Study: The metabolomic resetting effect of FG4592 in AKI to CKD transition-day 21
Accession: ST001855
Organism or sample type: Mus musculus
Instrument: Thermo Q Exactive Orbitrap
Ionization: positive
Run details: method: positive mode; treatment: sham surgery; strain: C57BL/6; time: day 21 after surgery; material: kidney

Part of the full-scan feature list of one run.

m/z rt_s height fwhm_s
186.2 615 2.9e5 6
114.1 616 1.6e6 8
132.1 616 4.2e5 8
197.1 616 2.2e5 24
128.1 618 1.1e6 15
183.1 618 5.7e5 8
287.1 618 2.7e5 358
156.1 618 2.2e5 29
132.1 619 5.3e5 21
187.1 619 3.7e5 12
206.1 619 3.6e5 10
237.2 619 2.8e5 13
114.1 621 1.7e6 18
128.1 621 9.0e5 6
391.3 621 8.5e5 311
151.1 621 5.1e5 10
89.5 621 5.0e5 6
174.1 621 2.8e5 34
137.1 621 2.2e5 12
302.1 621 2.1e5 101
200.0 622 1.1e6 18
111.0 622 5.8e5 6
152.1 622 2.7e5 24
155.1 622 2.4e5 21
119.1 622 2.4e5 30
137.1 622 2.1e5 7
205.1 624 2.4e6 27
194.1 624 7.4e5 18
112.0 624 6.2e5 6
157.0 624 5.9e5 7
119.1 624 3.2e5 41
211.1 624 2.5e5 32
177.1 625 1.6e6 4
144.1 625 1.1e6 6
144.1 625 3.7e5 9
112.0 627 5.2e5 6
316.3 627 2.6e5 24
260.1 627 2.3e5 7
90.5 627 2.1e5 67
255.1 628 1.4e6 4
128.1 628 1.0e6 6
101.1 628 7.2e5 41
548.3 628 6.6e5 6
157.1 628 4.6e5 7
141.1 628 4.1e5 16
151.1 628 3.8e5 6
98.1 628 3.3e5 284
125.1 628 2.6e5 41
243.1 628 2.2e5 9
284.3 628 2.1e5 10
136.1 630 1.3e6 42
200.0 630 1.1e6 18
232.2 630 5.4e5 9
191.1 630 3.4e5 51
133.1 630 2.7e5 16
224.2 631 6.3e5 15
798.8 631 3.9e5 10
976.4 631 2.8e5 23
799.3 631 2.5e5 22
976.2 631 2.4e5 14
132.1 633 3.5e6 26
592.4 633 5.9e5 6
267.1 633 4.0e5 9
262.1 633 3.6e5 8
798.8 633 3.2e5 18
878.5 633 3.0e5 11
237.2 633 2.7e5 12
137.0 634 2.5e6 44
878.7 634 4.0e5 14
878.8 634 3.5e5 21
799.1 634 3.3e5 20
878.4 634 2.5e5 11
149.1 634 2.2e5 33
291.1 636 4.7e5 5
799.0 636 4.0e5 24
878.6 636 3.4e5 18
152.0 636 3.4e5 6
799.1 637 3.1e5 11
168.1 637 2.1e5 20
205.1 639 2.2e6 6
200.1 639 1.5e6 6
114.1 639 1.5e6 11
194.1 639 6.5e5 14
114.1 639 5.3e5 50
798.9 639 5.2e5 12
99.1 639 2.4e5 33
393.2 640 2.4e6 6
120.1 640 1.0e6 79
335.2 640 7.6e5 6
878.9 640 3.7e5 29
317.2 640 3.6e5 6
132.1 642 3.2e6 9
200.0 642 1.1e6 20
128.1 642 9.1e5 5
112.0 642 6.6e5 9
151.1 642 4.4e5 6
324.2 642 3.8e5 41
187.1 642 3.4e5 31
976.3 642 2.4e5 34
114.1 643 1.5e6 8
